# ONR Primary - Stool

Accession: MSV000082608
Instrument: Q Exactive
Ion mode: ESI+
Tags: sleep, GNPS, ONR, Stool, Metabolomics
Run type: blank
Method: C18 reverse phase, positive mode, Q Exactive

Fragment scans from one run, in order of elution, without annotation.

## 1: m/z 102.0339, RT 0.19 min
84.9598 ... 999
97.0076 ... 718
56.9653 ... 209
71.9522 ... 160
78.9972 ... 113
74.0603 ... 111
60.9869 ... 60
57.0703 ... 45
87.0679 ... 41
60.9581 ... 38
56.0500 ... 24
60.0812 ... 24
58.0657 ... 21
72.9375 ... 17
74.0967 ... 14
60.0448 ... 14
84.0811 ... 11
90.8598 ... 10
83.9300 ... 10

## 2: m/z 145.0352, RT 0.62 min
122.0192 ... 999
84.9598 ... 344
121.9662 ... 109
97.0076 ... 94
102.9702 ... 55
78.9972 ... 24
145.0354 ... 21
126.9554 ... 20
104.0085 ... 20
116.9658 ... 11
99.0441 ... 10

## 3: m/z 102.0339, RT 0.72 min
84.9598 ... 999
97.0076 ... 674
56.9652 ... 233
71.9522 ... 168
78.9972 ... 137
74.0603 ... 93
60.9581 ... 46
87.0680 ... 45
60.9868 ... 39
60.0448 ... 35
57.0704 ... 30
58.0655 ... 20
60.0812 ... 20
72.9373 ... 15
56.0498 ... 14
59.0609 ... 13
74.0967 ... 10
84.0808 ... 10

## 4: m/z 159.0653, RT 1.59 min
113.9637 ... 999
72.9374 ... 640
131.9742 ... 499
117.9594 ... 461
90.9476 ... 338
55.9349 ... 292
128.9507 ... 224
57.0339 ... 208
135.9702 ... 178
146.9611 ... 177
135.9454 ... 139
76.9331 ... 136
159.0655 ... 125
125.9612 ... 114
148.9769 ... 107
56.9426 ... 95
153.9561 ... 92
108.9583 ... 85
107.9504 ... 80
125.0024 ... 77
141.9586 ... 73
130.9661 ... 42
106.9427 ... 37
88.9686 ... 33
94.9435 ... 33
117.0548 ... 30
149.9849 ... 27
70.9581 ... 27

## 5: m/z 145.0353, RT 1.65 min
122.0192 ... 999
84.9598 ... 388
97.0075 ... 101
121.9658 ... 81
102.9703 ... 81
120.9806 ... 27
116.9659 ... 23
145.0352 ... 23
104.0088 ... 22
126.9555 ... 22
123.0230 ... 12
99.0440 ... 12
62.9294 ... 12
78.9973 ... 11

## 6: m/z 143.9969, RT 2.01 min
122.0192 ... 999
84.9598 ... 687
120.0236 ... 425
121.9661 ... 252
97.0077 ... 169
102.9703 ... 152
62.9295 ... 49
120.9649 ... 47
78.9971 ... 42
120.9809 ... 38
98.0964 ... 36
60.9581 ... 32
104.0087 ... 31
79.0180 ... 30
56.9651 ... 29
102.0129 ... 26
121.0270 ... 24
103.9555 ... 17
60.9869 ... 13
98.0600 ... 12

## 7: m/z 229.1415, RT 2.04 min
229.1417 ... 999
189.1109 ... 45
65.9855 ... 40
84.8838 ... 39
123.1324 ... 35
85.8786 ... 31

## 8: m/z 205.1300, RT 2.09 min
205.1335 ... 999
113.9637 ... 381
131.9749 ... 146
145.0649 ... 36
139.9819 ... 30
141.9775 ... 27
52.0355 ... 20
85.8981 ... 19

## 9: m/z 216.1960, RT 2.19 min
151.9373 ... 999
133.9270 ... 465
92.0525 ... 87
92.9002 ... 66
152.9385 ... 64
103.0186 ... 56
80.8733 ... 51
128.9077 ... 46
182.9061 ... 45

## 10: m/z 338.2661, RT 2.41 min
83.0855 ... 999
69.0705 ... 992
164.1778 ... 908
57.0704 ... 849

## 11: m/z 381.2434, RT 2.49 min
381.2442 ... 999
145.0420 ... 109
367.0746 ... 78
285.3467 ... 70

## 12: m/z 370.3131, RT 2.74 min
136.0423 ... 999
91.0573 ... 790
285.0092 ... 417
73.0470 ... 306
370.3156 ... 273
118.0317 ... 210
355.0693 ... 177
95.0159 ... 72
131.0815 ... 40
69.0703 ... 37
175.1116 ... 32

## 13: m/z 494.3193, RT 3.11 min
365.1679 ... 999
253.0422 ... 862
309.1047 ... 619
57.0703 ... 347
421.2306 ... 251
79.0380 ... 60
231.9622 ... 53
214.2051 ... 53
71.9310 ... 52
87.1230 ... 50
76.9915 ... 49
80.0398 ... 47
59.0109 ... 41

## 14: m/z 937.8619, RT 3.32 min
229.0013 ... 999
214.9862 ... 551
213.0067 ... 269
247.0123 ... 231
232.9968 ... 156
197.0111 ... 97
198.9908 ... 83
248.9914 ... 74
856.4596 ... 62
345.3447 ... 52
405.0457 ... 51
197.9487 ... 49
124.0439 ... 45
103.0211 ... 45
168.8069 ... 43

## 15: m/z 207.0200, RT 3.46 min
115.9641 ... 999
133.9745 ... 371
184.0010 ... 103
165.9911 ... 75
116.9719 ... 52
156.9902 ... 30
142.9747 ... 17
165.1136 ... 17
150.0521 ... 15
165.0754 ... 13
110.0090 ... 13
145.8530 ... 12

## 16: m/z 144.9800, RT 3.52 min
121.9662 ... 999
62.9295 ... 195
103.9555 ... 100
144.9821 ... 50
122.9698 ... 14

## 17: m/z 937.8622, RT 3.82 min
229.0016 ... 999
214.9849 ... 393
213.0062 ... 326
247.0122 ... 260
232.9967 ... 205
197.0110 ... 156
248.9936 ... 86
230.9809 ... 67
217.0003 ... 56
198.9908 ... 45
101.0386 ... 44

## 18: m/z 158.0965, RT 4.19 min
158.0964 ... 999
102.0919 ... 149
117.9596 ... 105
115.9646 ... 60
76.9334 ... 50
135.9713 ... 35
148.1481 ... 34
63.0501 ... 26
60.0927 ... 24

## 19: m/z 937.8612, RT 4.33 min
229.0015 ... 999
214.9849 ... 431
213.0067 ... 333
247.0116 ... 216
197.0116 ... 208
232.9960 ... 80
248.9912 ... 79
198.9902 ... 67
230.9798 ... 65
219.2775 ... 50
356.8719 ... 46
230.0009 ... 46
82.8878 ... 43
362.8206 ... 41
68.0026 ... 36

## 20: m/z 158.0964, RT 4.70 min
158.0963 ... 999
117.9594 ... 151
102.0914 ... 145
76.9334 ... 49
115.9634 ... 36
82.0142 ... 31
84.8991 ... 30
50.0580 ... 29
68.9873 ... 27
55.9966 ... 24

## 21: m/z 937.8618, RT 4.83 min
229.0012 ... 999
214.9855 ... 471
213.0066 ... 275
232.9965 ... 251
197.0116 ... 235
247.0110 ... 148
198.9912 ... 82
230.9815 ... 81
248.9902 ... 73
439.0202 ... 47
303.8857 ... 43
188.1344 ... 36
179.9345 ... 36
65.0382 ... 31

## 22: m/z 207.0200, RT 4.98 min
115.9639 ... 999
133.9746 ... 326
184.0010 ... 110
165.9906 ... 61
116.9718 ... 59
156.9908 ... 47
84.9454 ... 15
91.1029 ... 10

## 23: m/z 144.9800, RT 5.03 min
121.9660 ... 999
62.9294 ... 196
103.9555 ... 116
144.9823 ... 43

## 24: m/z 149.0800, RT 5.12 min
149.0822 ... 999
108.0555 ... 154
109.0760 ... 39
134.8339 ... 33
62.9269 ... 28

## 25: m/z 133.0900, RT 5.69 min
89.0597 ... 999
89.0020 ... 418
98.0073 ... 262
64.9276 ... 55
107.0847 ... 48

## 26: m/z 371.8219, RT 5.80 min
283.2624 ... 999
90.9767 ... 638
203.9656 ... 89
81.1057 ... 69
74.0411 ... 66
247.0163 ... 64
344.7263 ... 61

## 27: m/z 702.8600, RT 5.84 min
226.9515 ... 999
158.9641 ... 610
90.9766 ... 513
362.9265 ... 151
294.9390 ... 41
227.9551 ... 38
332.2948 ... 11

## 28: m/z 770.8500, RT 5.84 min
226.9515 ... 999
158.9641 ... 599
90.9766 ... 461
362.9255 ... 163
430.9152 ... 62
294.9375 ... 52
692.0107 ... 18
638.6081 ... 17
234.9702 ... 16
241.8114 ... 16
91.9090 ... 15

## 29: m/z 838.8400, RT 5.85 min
226.9514 ... 999
158.9641 ... 496
90.9766 ... 421
362.9253 ... 197
430.9134 ... 115
226.9729 ... 44
294.9397 ... 37
786.7604 ... 25
353.1002 ... 23
284.8451 ... 23
197.8396 ... 21
76.0659 ... 17
60.9672 ... 17

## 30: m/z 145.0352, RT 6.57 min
122.0191 ... 999
121.9660 ... 231
84.9597 ... 102
97.0075 ... 84
62.9294 ... 48
104.0084 ... 28
145.0350 ... 26
102.9704 ... 18
103.9551 ... 18
78.9971 ... 16
120.0235 ... 15
123.0227 ... 15
120.9650 ... 12

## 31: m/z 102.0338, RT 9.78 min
84.9598 ... 999
97.0076 ... 608
56.9653 ... 272
71.9522 ... 215
74.0603 ... 129
78.9971 ... 125
60.9580 ... 93
60.9868 ... 47
87.0679 ... 40
58.0656 ... 40
59.0609 ... 21
60.0812 ... 21
60.0447 ... 19
88.0232 ... 16
79.0180 ... 14
57.0703 ... 12
61.9280 ... 11

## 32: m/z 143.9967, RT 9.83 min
84.9597 ... 999
122.0191 ... 840
120.0235 ... 443
102.9701 ... 192
97.0076 ... 163
121.9658 ... 88
120.9807 ... 51
78.9971 ... 39
120.9650 ... 34
102.0129 ... 26
60.9582 ... 13
98.0964 ... 12
79.0179 ... 12
143.9966 ... 11
62.9294 ... 11
56.9651 ... 11

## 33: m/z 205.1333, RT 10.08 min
205.1337 ... 999
113.9637 ... 345
131.9740 ... 177
116.0530 ... 49
140.9827 ... 36
63.8992 ... 30

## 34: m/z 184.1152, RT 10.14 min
95.0158 ... 999
161.0990 ... 797
81.0699 ... 533
84.9598 ... 442
93.0366 ... 323
79.0212 ... 318
118.9673 ... 246
60.9581 ... 234
77.0058 ... 199
61.0110 ... 137
120.9651 ... 131
101.9842 ... 73
143.9971 ... 68
119.9606 ... 65
101.9502 ... 57
81.0005 ... 57
75.0265 ... 51
62.9902 ... 49
184.1148 ... 47
137.9710 ... 46
113.9637 ... 45
119.9685 ... 42
115.9645 ... 35
141.9837 ... 34
165.0917 ... 34
159.1508 ... 34
102.9703 ... 33
123.0808 ... 32

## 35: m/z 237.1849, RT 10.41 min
196.1704 ... 999
237.1867 ... 700
190.9884 ... 661
88.8934 ... 617
154.1221 ... 594
123.0175 ... 579
122.8666 ... 560
121.1011 ... 548
71.0494 ... 547
123.0797 ... 527
118.9278 ... 501
97.1019 ... 495

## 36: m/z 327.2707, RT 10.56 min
95.0158 ... 999
327.2706 ... 311
77.0055 ... 234
310.3096 ... 71
129.0544 ... 47
83.0860 ... 44
95.0855 ... 41
298.7100 ... 36

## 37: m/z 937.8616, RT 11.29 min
229.0015 ... 999
214.9854 ... 495
213.0071 ... 337
247.0128 ... 237
232.9954 ... 112
230.9805 ... 83
197.0118 ... 76
724.4777 ... 66
94.9988 ... 63
612.5535 ... 63
361.9817 ... 62
463.2840 ... 62
173.8211 ... 61
315.9232 ... 60
161.0798 ... 52
53.0644 ... 45

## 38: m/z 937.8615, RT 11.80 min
229.0014 ... 999
214.9857 ... 466
213.0065 ... 317
247.0116 ... 205
232.9960 ... 79
197.0122 ... 67
198.9919 ... 63
230.9809 ... 58
490.9884 ... 45
298.2020 ... 45
638.8540 ... 41

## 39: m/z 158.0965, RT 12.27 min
158.0964 ... 999
102.0913 ... 182
117.9596 ... 118
115.9636 ... 54
76.9329 ... 39

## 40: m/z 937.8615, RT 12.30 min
229.0013 ... 999
214.9861 ... 443
213.0055 ... 244
197.0122 ... 180
247.0119 ... 162
232.9966 ... 133
230.9812 ... 54
198.9910 ... 48
248.9914 ... 44
312.9457 ... 35
50.9518 ... 28
67.0946 ... 28

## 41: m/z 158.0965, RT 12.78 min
158.0963 ... 999
117.9594 ... 168
102.0913 ... 123
76.9333 ... 38
115.9638 ... 37
135.9703 ... 29
76.9065 ... 26
86.0267 ... 24
81.0434 ... 23

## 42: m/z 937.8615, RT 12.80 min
229.0015 ... 999
214.9860 ... 462
247.0118 ... 337
213.0062 ... 256
232.9960 ... 171
197.0114 ... 143
230.9812 ... 69
167.9355 ... 54
231.0163 ... 51
117.0467 ... 49
778.3379 ... 48
486.9498 ... 45
796.3901 ... 45
571.3558 ... 45
391.9376 ... 39
110.1151 ... 36
64.9829 ... 36

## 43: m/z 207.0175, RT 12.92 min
115.9640 ... 999
133.9746 ... 313
184.0014 ... 111
165.9906 ... 85
156.9906 ... 47
116.9719 ... 40
165.1135 ... 22
102.9564 ... 15
138.9803 ... 13
161.8842 ... 10

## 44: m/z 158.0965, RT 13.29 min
158.0965 ... 999
117.9597 ... 188
102.0919 ... 168
115.9645 ... 35
56.0323 ... 28

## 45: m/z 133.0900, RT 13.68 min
89.0598 ... 999
89.0021 ... 442
98.0073 ... 209
117.9596 ... 67
90.0003 ... 65
64.9277 ... 53
105.0694 ... 45

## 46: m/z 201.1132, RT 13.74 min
201.1151 ... 999
160.0871 ... 126
161.0948 ... 51
174.1021 ... 45
184.0454 ... 45
159.0923 ... 40
119.0600 ... 40
108.1371 ... 35
85.0297 ... 27

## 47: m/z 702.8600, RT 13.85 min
226.9513 ... 999
158.9640 ... 591
90.9766 ... 508
362.9261 ... 130
294.9382 ... 59
137.0603 ... 14
395.2166 ... 13
440.4101 ... 13
73.9399 ... 11
81.0001 ... 11

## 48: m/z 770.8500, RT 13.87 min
226.9515 ... 999
90.9766 ... 538
158.9639 ... 484
362.9259 ... 82
494.2399 ... 55
72.0415 ... 48
401.9256 ... 47
121.0472 ... 35

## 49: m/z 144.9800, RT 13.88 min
121.9660 ... 999
62.9294 ... 224
103.9555 ... 107
144.9820 ... 46
122.9697 ... 15
80.9394 ... 10

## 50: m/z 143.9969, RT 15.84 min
84.9598 ... 999
122.0192 ... 499
120.0236 ... 287
102.9702 ... 188
97.0077 ... 119
120.9806 ... 58
121.9664 ... 31
78.9971 ... 29
102.0128 ... 21
56.9653 ... 13
98.0963 ... 13
104.0086 ... 11
126.9554 ... 11
71.9523 ... 11
